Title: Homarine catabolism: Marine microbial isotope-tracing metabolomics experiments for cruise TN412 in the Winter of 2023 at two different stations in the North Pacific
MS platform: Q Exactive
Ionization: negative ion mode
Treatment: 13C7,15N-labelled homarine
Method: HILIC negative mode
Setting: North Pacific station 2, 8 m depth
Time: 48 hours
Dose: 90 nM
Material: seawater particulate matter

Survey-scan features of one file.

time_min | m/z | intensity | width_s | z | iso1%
5.93 | 272.019 | 4.1e4 | 16 | - | -
5.96 | 61.998 | 9.1e4 | 13 | - | -
5.96 | 90.970 | 4.0e4 | 11 | - | -
5.98 | 71.013 | 1.1e5 | 33 | - | -
5.98 | 171.138 | 4.2e4 | 11 | - | -
5.99 | 718.762 | 5.4e4 | 9 | - | -
6.01 | 135.944 | 3.7e5 | 68 | - | -
6.02 | 230.105 | 5.6e4 | 31 | - | -
6.02 | 137.054 | 4.5e4 | 13 | - | -
6.04 | 123.067 | 1.1e5 | 9 | - | -
6.04 | 172.070 | 4.6e4 | 28 | - | -
6.05 | 138.066 | 3.6e5 | 13 | - | -
6.05 | 97.040 | 3.3e5 | 12 | - | -
6.05 | 190.073 | 1.6e5 | 14 | - | -
6.05 | 185.083 | 1.4e5 | 16 | - | -
6.05 | 151.062 | 1.4e5 | 6 | - | -
6.05 | 98.035 | 1.3e5 | 9 | - | -
6.05 | 96.008 | 1.3e5 | 14 | - | -
6.05 | 79.029 | 1.2e5 | 11 | - | -
6.05 | 113.035 | 1.2e5 | 10 | - | -
6.05 | 140.046 | 1.2e5 | 11 | - | -
6.05 | 137.046 | 1.2e5 | 7 | - | -
6.05 | 127.050 | 1.1e5 | 9 | - | -
6.05 | 120.019 | 1.1e5 | 11 | - | -
6.05 | 112.051 | 1.0e5 | 6 | - | -
6.05 | 122.071 | 1.0e5 | 20 | - | -
6.05 | 158.072 | 9.8e4 | 20 | - | -
6.05 | 109.051 | 9.6e4 | 10 | - | -
6.05 | 193.073 | 8.5e4 | 9 | - | -
6.05 | 95.060 | 8.4e4 | 15 | - | -
6.05 | 188.057 | 8.2e4 | 8 | - | -
6.05 | 188.094 | 7.9e4 | 13 | - | -
6.05 | 154.061 | 7.9e4 | 9 | - | -
6.05 | 93.045 | 7.9e4 | 38 | - | -
6.05 | 146.046 | 7.8e4 | 16 | - | -
6.05 | 97.003 | 7.2e4 | 7 | - | -
6.05 | 164.065 | 6.9e4 | 7 | - | -
6.05 | 176.057 | 6.7e4 | 8 | - | -
6.05 | 178.073 | 6.6e4 | 10 | - | -
6.05 | 132.019 | 6.6e4 | 21 | - | -
6.05 | 139.062 | 6.2e4 | 17 | - | -
6.05 | 191.057 | 6.1e4 | 49 | - | -
6.05 | 205.073 | 5.9e4 | 16 | - | -
6.05 | 134.046 | 5.3e4 | 7 | - | -
6.05 | 99.055 | 5.2e4 | 26 | - | -
6.05 | 162.030 | 5.1e4 | 5 | - | -
6.05 | 110.071 | 4.9e4 | 16 | - | -
6.05 | 170.047 | 4.9e4 | 12 | - | -
6.05 | 177.041 | 4.5e4 | 18 | - | -
6.05 | 93.019 | 4.4e4 | 13 | - | -
6.05 | 100.003 | 4.2e4 | 30 | - | -
6.05 | 135.038 | 4.1e4 | 6 | - | -
6.07 | 165.078 | 1.3e5 | 13 | - | -
6.07 | 100.039 | 1.2e5 | 29 | - | -
6.07 | 115.029 | 7.6e4 | 12 | - | -
6.07 | 200.057 | 6.4e4 | 9 | - | -
6.07 | 116.034 | 5.7e4 | 9 | - | -
6.07 | 227.105 | 5.5e4 | 31 | - | -
6.07 | 176.046 | 5.2e4 | 6 | - | -
6.07 | 223.074 | 4.6e4 | 8 | - | -
6.08 | 107.024 | 4.2e5 | 7 | - | -
6.08 | 96.056 | 3.9e5 | 8 | - | -
6.08 | 186.078 | 3.9e5 | 12 | 1 | 12
6.08 | 90.009 | 3.3e5 | 20 | - | -
6.08 | 177.078 | 3.0e5 | 10 | - | -
6.08 | 149.046 | 3.0e5 | 7 | - | -
6.08 | 172.062 | 2.6e5 | 8 | - | -
6.08 | 173.083 | 2.5e5 | 12 | - | -
6.08 | 121.040 | 2.5e5 | 11 | - | -
6.08 | 144.056 | 2.5e5 | 21 | - | -
6.08 | 134.071 | 2.4e5 | 9 | - | -
6.08 | 198.078 | 2.1e5 | 10 | - | -
6.08 | 189.078 | 2.1e5 | 20 | - | -
6.08 | 89.013 | 1.9e5 | 23 | - | -
6.08 | 119.060 | 1.9e5 | 13 | - | -
6.08 | 161.083 | 1.9e5 | 12 | - | -
6.08 | 162.078 | 1.7e5 | 21 | - | -
6.08 | 104.024 | 1.6e5 | 6 | - | -
6.08 | 174.078 | 1.5e5 | 8 | - | -
6.08 | 184.062 | 1.5e5 | 9 | - | -
6.08 | 200.094 | 1.4e5 | 11 | - | -
6.08 | 160.051 | 1.4e5 | 11 | - | -
6.08 | 187.062 | 1.4e5 | 16 | - | -
6.08 | 213.089 | 1.3e5 | 9 | - | -
6.08 | 119.024 | 1.3e5 | 14 | - | -
6.08 | 138.030 | 1.3e5 | 6 | - | -
6.08 | 76.003 | 1.3e5 | 6 | - | -
6.08 | 216.089 | 1.2e5 | 6 | - | -
6.08 | 148.062 | 1.2e5 | 8 | - | -
6.08 | 94.040 | 1.2e5 | 6 | - | -
6.08 | 166.062 | 1.0e5 | 16 | - | -
6.08 | 204.089 | 1.0e5 | 7 | - | -
6.08 | 73.016 | 9.8e4 | 10 | - | -
6.08 | 191.093 | 9.4e4 | 13 | - | -
6.08 | 117.020 | 8.7e4 | 28 | - | -
6.08 | 155.036 | 8.5e4 | 9 | - | -
6.08 | 229.084 | 8.3e4 | 12 | - | -
6.08 | 125.071 | 8.0e4 | 9 | - | -
6.08 | 158.035 | 7.2e4 | 9 | - | -
6.08 | 137.071 | 7.1e4 | 6 | - | -
6.08 | 201.089 | 6.2e4 | 11 | - | -
6.08 | 141.066 | 6.0e4 | 5 | - | -
6.08 | 101.035 | 5.8e4 | 9 | - | -
6.08 | 164.057 | 5.6e4 | 5 | - | -
6.08 | 224.094 | 5.2e4 | 6 | - | -
6.08 | 141.030 | 5.0e4 | 11 | - | -
6.08 | 85.003 | 4.3e4 | 17 | - | -
6.08 | 176.093 | 4.1e4 | 16 | - | -
6.08 | 78.918 | 4.0e4 | 21 | - | -
6.10 | 76.987 | 4.0e5 | 7 | - | -
6.10 | 67.029 | 3.3e5 | 8 | - | -
6.10 | 69.008 | 3.3e5 | 7 | - | -
6.10 | 99.019 | 3.1e5 | 9 | - | -
6.10 | 108.019 | 3.0e5 | 13 | - | -
6.10 | 108.056 | 2.8e5 | 8 | - | -
6.10 | 175.062 | 2.7e5 | 21 | - | -
6.10 | 93.008 | 2.6e5 | 16 | - | -
6.10 | 146.071 | 2.5e5 | 19 | - | -
6.10 | 135.067 | 2.5e5 | 8 | - | -
6.10 | 116.024 | 2.2e5 | 17 | - | -
6.10 | 98.024 | 2.1e5 | 58 | - | -
6.10 | 125.035 | 2.0e5 | 11 | - | -
6.10 | 84.019 | 1.5e5 | 7 | - | -
6.10 | 161.046 | 1.5e5 | 12 | - | -
6.10 | 160.062 | 1.4e5 | 7 | - | -
6.10 | 164.082 | 1.3e5 | 6 | - | -
6.10 | 158.046 | 1.3e5 | 18 | - | -
6.10 | 135.030 | 1.2e5 | 12 | - | -
6.10 | 225.089 | 1.2e5 | 11 | - | -
6.10 | 156.056 | 1.1e5 | 13 | - | -
6.10 | 117.045 | 1.1e5 | 8 | - | -
6.10 | 210.078 | 1.0e5 | 9 | - | -
6.10 | 183.067 | 1.0e5 | 13 | - | -
6.10 | 164.046 | 9.6e4 | 11 | - | -
6.10 | 187.073 | 9.4e4 | 7 | - | -
6.10 | 150.030 | 9.0e4 | 14 | - | -
6.10 | 119.048 | 8.8e4 | 10 | - | -
6.10 | 169.051 | 8.4e4 | 13 | - | -
6.10 | 142.040 | 8.2e4 | 12 | - | -
6.10 | 139.050 | 8.1e4 | 8 | - | -
6.10 | 147.030 | 7.8e4 | 12 | - | -
6.10 | 119.035 | 7.8e4 | 9 | - | -
6.10 | 199.073 | 7.5e4 | 45 | - | -
6.10 | 85.040 | 7.4e4 | 28 | - | -
6.10 | 112.039 | 7.3e4 | 13 | - | -
6.10 | 143.035 | 7.2e4 | 12 | - | -
6.10 | 149.082 | 6.5e4 | 10 | - | -
6.10 | 237.089 | 5.8e4 | 40 | - | -
6.10 | 115.050 | 5.7e4 | 29 | - | -
6.10 | 255.100 | 5.1e4 | 25 | - | -
6.10 | 180.077 | 4.4e4 | 7 | - | -
6.10 | 135.019 | 4.2e4 | 5 | - | -
6.10 | 115.039 | 4.2e4 | 12 | - | -
6.12 | 152.038 | 5.4e4 | 17 | - | -
6.12 | 96.044 | 5.1e4 | 37 | - | -
6.12 | 103.029 | 4.6e4 | 15 | - | -
6.13 | 824.726 | 4.5e4 | 10 | - | -
6.16 | 300.980 | 6.2e4 | 24 | - | -
6.16 | 151.039 | 5.7e4 | 58 | - | -
6.18 | 126.904 | 4.2e4 | 23 | - | -
6.19 | 182.047 | 4.1e4 | 14 | - | -
6.19 | 134.054 | 3.9e4 | 14 | - | -
6.21 | 146.035 | 1.4e5 | 14 | - | -
6.21 | 202.073 | 1.4e5 | 8 | - | -
6.21 | 228.089 | 7.8e4 | 18 | - | -
6.21 | 218.105 | 7.1e4 | 5 | - | -
6.21 | 189.089 | 5.6e4 | 30 | - | -
6.21 | 143.057 | 4.9e4 | 17 | - | -
6.21 | 160.070 | 4.7e4 | 27 | - | -
6.21 | 157.012 | 4.5e4 | 9 | - | -
6.21 | 197.083 | 4.4e4 | 8 | - | -
6.21 | 152.082 | 4.0e4 | 15 | - | -
6.22 | 61.027 | 8.3e4 | 21 | - | -
6.24 | 91.039 | 7.6e4 | 19 | - | -
6.27 | 471.944 | 5.6e4 | 10 | - | -
6.28 | 85.003 | 4.1e4 | 15 | - | -
6.31 | 61.017 | 3.2e5 | 5 | - | -
6.31 | 144.060 | 1.2e5 | 24 | - | -
6.31 | 211.912 | 5.3e4 | 5 | - | -
6.31 | 272.019 | 5.3e4 | 43 | - | -
6.31 | 224.046 | 5.3e4 | 21 | - | -
6.31 | 112.998 | 4.7e4 | 6 | - | -
6.31 | 230.105 | 4.5e4 | 22 | - | -
6.31 | 387.962 | 4.1e4 | 10 | - | -
6.33 | 321.990 | 4.0e4 | 20 | - | -
6.34 | 290.018 | 5.1e4 | 21 | - | -
6.34 | 68.024 | 4.6e4 | 21 | - | -
6.36 | 136.040 | 1.2e5 | 20 | - | -
6.36 | 281.997 | 5.7e4 | 18 | - | -
6.36 | 216.025 | 5.2e4 | 23 | - | -
6.37 | 92.049 | 1.3e5 | 44 | - | -
6.37 | 107.037 | 7.8e4 | 11 | - | -
6.37 | 61.009 | 4.3e4 | 11 | - | -
6.39 | 90.970 | 4.1e4 | 18 | - | -
6.39 | 172.007 | 3.9e4 | 15 | - | -
6.43 | 213.089 | 7.6e4 | 14 | - | -
6.43 | 164.065 | 4.9e4 | 18 | - | -
6.43 | 187.073 | 4.2e4 | 19 | - | -
6.45 | 214.081 | 9.4e4 | 27 | - | -
6.45 | 293.176 | 5.8e4 | 153 | - | -
6.46 | 61.017 | 2.7e5 | 6 | - | -
6.48 | 111.019 | 2.7e5 | 31 | - | -
6.48 | 61.027 | 7.5e4 | 21 | - | -
6.49 | 243.062 | 7.1e4 | 15 | - | -
6.49 | 471.943 | 4.8e4 | 13 | - | -
6.49 | 112.998 | 3.9e4 | 11 | - | -
6.51 | 166.062 | 5.5e4 | 6 | - | -
6.51 | 79.956 | 4.6e4 | 5 | - | -
6.53 | 200.057 | 4.3e4 | 16 | - | -
6.56 | 238.128 | 4.7e4 | 39 | - | -
6.56 | 211.912 | 4.2e4 | 14 | - | -
6.60 | 164.071 | 6.8e4 | 20 | - | -
6.62 | 74.993 | 1.1e5 | 25 | - | -
6.62 | 250.037 | 4.9e4 | 22 | - | -
6.62 | 300.980 | 4.3e4 | 22 | - | -
6.63 | 151.050 | 6.3e4 | 33 | - | -
6.63 | 134.054 | 5.6e4 | 8 | - | -
6.63 | 122.054 | 5.2e4 | 20 | - | -
6.63 | 172.070 | 4.8e4 | 20 | - | -
6.63 | 93.028 | 4.3e4 | 17 | - | -
6.63 | 559.815 | 4.1e4 | 12 | - | -
6.63 | 824.726 | 4.1e4 | 62 | - | -
6.65 | 311.169 | 4.2e4 | 7 | - | -
6.67 | 207.066 | 7.8e4 | 19 | - | -
6.68 | 172.121 | 4.1e4 | 22 | - | -
6.70 | 85.040 | 5.9e4 | 24 | - | -
6.70 | 718.762 | 4.3e4 | 10 | - | -
6.70 | 96.984 | 4.0e4 | 11 | - | -
6.71 | 138.030 | 8.2e4 | 21 | - | -
6.71 | 112.051 | 6.5e4 | 14 | - | -
6.73 | 155.035 | 7.0e4 | 6 | - | -
6.73 | 137.046 | 6.7e4 | 19 | - | -
6.73 | 115.050 | 5.3e4 | 10 | - | -
6.73 | 93.019 | 5.2e4 | 12 | - | -
6.73 | 77.968 | 4.7e4 | 8 | - | -
6.73 | 137.071 | 4.0e4 | 19 | - | -
6.74 | 61.002 | 1.5e5 | 17 | - | -
6.74 | 116.034 | 4.9e4 | 54 | - | -
6.74 | 115.014 | 3.9e4 | 15 | - | -
6.79 | 177.041 | 5.1e4 | 15 | - | -
6.79 | 176.046 | 4.8e4 | 12 | - | -
6.79 | 97.003 | 4.7e4 | 16 | - | -
6.79 | 272.922 | 4.2e4 | 9 | - | -
6.79 | 172.051 | 4.1e4 | 9 | - | -
6.79 | 129.030 | 4.0e4 | 17 | - | -
6.81 | 101.980 | 4.1e4 | 16 | - | -
6.82 | 61.017 | 4.3e5 | 7 | - | -
6.82 | 718.762 | 4.3e4 | 10 | - | -
6.84 | 96.056 | 2.6e5 | 22 | - | -
6.84 | 173.046 | 1.3e5 | 12 | - | -
6.84 | 158.072 | 8.9e4 | 18 | - | -
6.84 | 213.089 | 8.7e4 | 16 | - | -
6.84 | 159.030 | 5.2e4 | 15 | - | -
6.84 | 205.073 | 5.1e4 | 12 | - | -
6.84 | 158.035 | 5.0e4 | 13 | - | -
6.84 | 66.017 | 4.2e4 | 14 | - | -
6.84 | 135.019 | 4.1e4 | 17 | - | -
6.84 | 132.039 | 3.9e4 | 21 | - | -
6.85 | 186.078 | 2.6e5 | 15 | - | -
6.85 | 161.083 | 1.5e5 | 12 | - | -
6.85 | 125.035 | 1.5e5 | 12 | - | -
6.85 | 114.019 | 1.4e5 | 23 | - | -
6.85 | 191.093 | 9.4e4 | 9 | - | -
6.85 | 140.046 | 9.3e4 | 22 | - | -
6.85 | 218.104 | 4.9e4 | 12 | - | -
6.85 | 154.061 | 4.4e4 | 9 | - | -
6.87 | 76.987 | 2.8e5 | 12 | - | -
6.87 | 89.013 | 1.7e5 | 16 | - | -
6.87 | 94.004 | 7.2e4 | 11 | - | -
6.87 | 224.094 | 5.8e4 | 7 | - | -
6.87 | 191.057 | 5.4e4 | 20 | - | -
6.87 | 119.043 | 4.9e4 | 6 | - | -
6.88 | 166.061 | 7.3e4 | 12 | - | -
6.88 | 119.048 | 4.7e4 | 15 | - | -
6.90 | 214.081 | 1.5e5 | 52 | - | -
6.90 | 61.036 | 8.9e4 | 51 | - | -
6.90 | 103.039 | 5.8e4 | 42 | - | -
6.90 | 96.044 | 5.5e4 | 8 | - | -
6.90 | 212.017 | 4.2e4 | 38 | - | -
6.90 | 170.046 | 4.0e4 | 9 | - | -
6.91 | 93.033 | 2.6e5 | 260 | - | -
6.91 | 138.066 | 2.2e5 | 24 | - | -
6.91 | 178.062 | 5.8e4 | 12 | - | -
6.91 | 201.089 | 5.5e4 | 8 | - | -
6.91 | 122.054 | 5.0e4 | 11 | - | -
6.91 | 139.062 | 4.6e4 | 15 | - | -
6.93 | 108.019 | 2.2e5 | 23 | - | -
6.93 | 116.024 | 1.8e5 | 15 | - | -
6.93 | 134.071 | 1.6e5 | 24 | - | -
6.93 | 162.078 | 1.4e5 | 12 | - | -
6.93 | 158.046 | 1.1e5 | 13 | - | -
6.93 | 107.037 | 9.9e4 | 24 | - | -
6.93 | 160.062 | 9.8e4 | 22 | - | -
6.93 | 237.089 | 5.3e4 | 31 | - | -
6.93 | 229.084 | 5.1e4 | 9 | - | -
6.93 | 128.034 | 5.0e4 | 24 | - | -
6.93 | 227.105 | 4.4e4 | 14 | - | -
6.93 | 132.019 | 4.1e4 | 8 | - | -
6.93 | 83.043 | 3.9e4 | 15 | - | -
6.94 | 90.027 | 8.2e4 | 14 | - | -
6.94 | 108.044 | 3.9e4 | 18 | - | -
6.96 | 100.003 | 4.6e4 | 21 | - | -
6.98 | 61.017 | 4.4e5 | 12 | - | -
6.98 | 211.912 | 5.2e4 | 5 | - | -
6.99 | 112.998 | 5.6e4 | 30 | - | -
6.99 | 96.984 | 5.0e4 | 27 | - | -
7.01 | 336.889 | 4.7e4 | 23 | - | -
7.02 | 239.140 | 6.4e4 | 111 | - | -
7.02 | 409.867 | 5.4e4 | 13 | - | -
7.04 | 61.027 | 6.7e4 | 25 | - | -
7.05 | 109.941 | 4.3e4 | 25 | - | -
7.05 | 283.637 | 4.1e4 | 93 | - | -
7.07 | 199.073 | 4.9e4 | 14 | - | -
7.08 | 193.073 | 4.4e4 | 7 | - | -
7.08 | 187.073 | 4.1e4 | 16 | - | -
7.08 | 151.039 | 4.0e4 | 30 | - | -
7.08 | 189.089 | 3.9e4 | 6 | - | -
7.10 | 115.050 | 5.9e4 | 46 | - | -
7.10 | 205.073 | 4.0e4 | 12 | - | -
7.11 | 138.066 | 2.2e5 | 6 | - | -
7.11 | 111.019 | 1.7e5 | 30 | - | -
7.11 | 107.037 | 9.1e4 | 16 | - | -
7.11 | 79.956 | 7.3e4 | 27 | - | -
7.11 | 137.046 | 6.9e4 | 55 | - | -
7.11 | 230.105 | 6.5e4 | 32 | - | -
7.11 | 134.059 | 6.3e4 | 21 | - | -
7.11 | 126.030 | 4.3e4 | 10 | - | -
7.11 | 165.041 | 4.1e4 | 8 | - | -
7.13 | 218.105 | 4.1e4 | 12 | - | -
7.14 | 293.176 | 4.3e4 | 32 | - | -
7.16 | 154.947 | 4.1e4 | 12 | - | -
7.17 | 77.968 | 4.3e4 | 75 | - | -
7.19 | 167.057 | 1.3e5 | 148 | - | -
7.19 | 61.037 | 5.1e4 | 6 | - | -
7.22 | 119.048 | 4.5e4 | 13 | - | -
7.24 | 101.023 | 4.3e4 | 16 | - | -
7.24 | 377.983 | 4.0e4 | 15 | - | -
7.25 | 184.007 | 5.1e4 | 74 | - | -
7.25 | 101.035 | 4.7e4 | 39 | - | -
7.25 | 201.089 | 4.5e4 | 11 | - | -
7.25 | 85.003 | 4.4e4 | 14 | - | -
7.25 | 227.105 | 4.3e4 | 11 | - | -
7.27 | 300.980 | 4.7e4 | 18 | - | -
7.27 | 158.035 | 4.2e4 | 18 | - | -
7.28 | 169.098 | 1.4e5 | 123 | - | -
7.28 | 78.918 | 4.7e4 | 34 | - | -
7.28 | 139.062 | 4.5e4 | 5 | - | -
7.30 | 71.013 | 5.7e4 | 39 | - | -
7.39 | 211.912 | 4.1e4 | 20 | - | -
7.41 | 74.993 | 2.5e5 | 35 | - | -
7.41 | 61.001 | 1.9e5 | 4 | - | -
7.41 | 214.081 | 1.1e5 | 28 | - | -
7.42 | 86.024 | 3.5e5 | 104 | - | -
7.42 | 98.024 | 1.8e5 | 78 | - | -
7.42 | 442.853 | 5.1e4 | 6 | - | -
7.42 | 137.054 | 4.9e4 | 11 | - | -
7.42 | 718.763 | 4.1e4 | 9 | - | -
7.44 | 76.987 | 3.1e5 | 7 | - | -
7.44 | 169.051 | 6.9e4 | 5 | - | -
7.44 | 61.005 | 5.5e4 | 6 | - | -
7.45 | 96.044 | 4.8e4 | 6 | - | -
7.45 | 141.066 | 4.0e4 | 8 | - | -
7.47 | 115.014 | 4.0e4 | 12 | - | -
7.48 | 61.027 | 7.4e4 | 58 | - | -
7.48 | 152.002 | 4.5e4 | 18 | - | -
7.50 | 135.030 | 9.8e4 | 33 | - | -
7.50 | 114.935 | 6.1e4 | 32 | - | -
7.50 | 101.023 | 4.5e4 | 19 | - | -
7.51 | 61.115 | 1.8e5 | 24 | - | -
7.51 | 140.977 | 1.3e5 | 5 | - | -
7.51 | 272.019 | 7.8e4 | 4 | - | -
7.51 | 132.019 | 7.4e4 | 16 | - | -
7.51 | 135.970 | 6.7e4 | 12 | - | -
7.51 | 125.071 | 6.4e4 | 5 | - | -
7.51 | 135.019 | 4.3e4 | 10 | - | -
7.53 | 203.094 | 1.1e5 | 5 | - | -
7.53 | 184.968 | 1.1e5 | 7 | - | -
7.53 | 139.050 | 9.9e4 | 5 | - | -
7.53 | 61.036 | 9.2e4 | 13 | - | -
7.53 | 150.030 | 9.2e4 | 6 | - | -
7.53 | 200.057 | 7.7e4 | 9 | - | -
7.53 | 409.868 | 6.2e4 | 8 | - | -
7.53 | 226.951 | 4.1e4 | 7 | - | -
7.53 | 337.906 | 4.1e4 | 50 | - | -
7.54 | 246.930 | 4.4e5 | 4 | - | -
7.54 | 61.017 | 4.4e5 | 6 | - | -
7.54 | 140.965 | 4.0e5 | 4 | - | -
7.54 | 124.051 | 3.9e5 | 16 | - | -
7.54 | 268.925 | 3.8e5 | 5 | - | -
7.54 | 162.067 | 3.7e5 | 13 | - | -
7.54 | 172.062 | 3.5e5 | 4 | - | -
7.54 | 200.094 | 3.4e5 | 4 | - | -
7.54 | 119.024 | 3.1e5 | 4 | - | -
7.54 | 179.057 | 3.1e5 | 4 | - | -
7.54 | 177.078 | 3.1e5 | 13 | - | -
7.54 | 108.056 | 3.1e5 | 6 | - | -
7.54 | 173.083 | 3.1e5 | 11 | - | -
7.54 | 440.861 | 3.1e5 | 4 | - | -
7.54 | 144.056 | 2.9e5 | 15 | - | -
7.54 | 149.046 | 2.7e5 | 30 | - | -
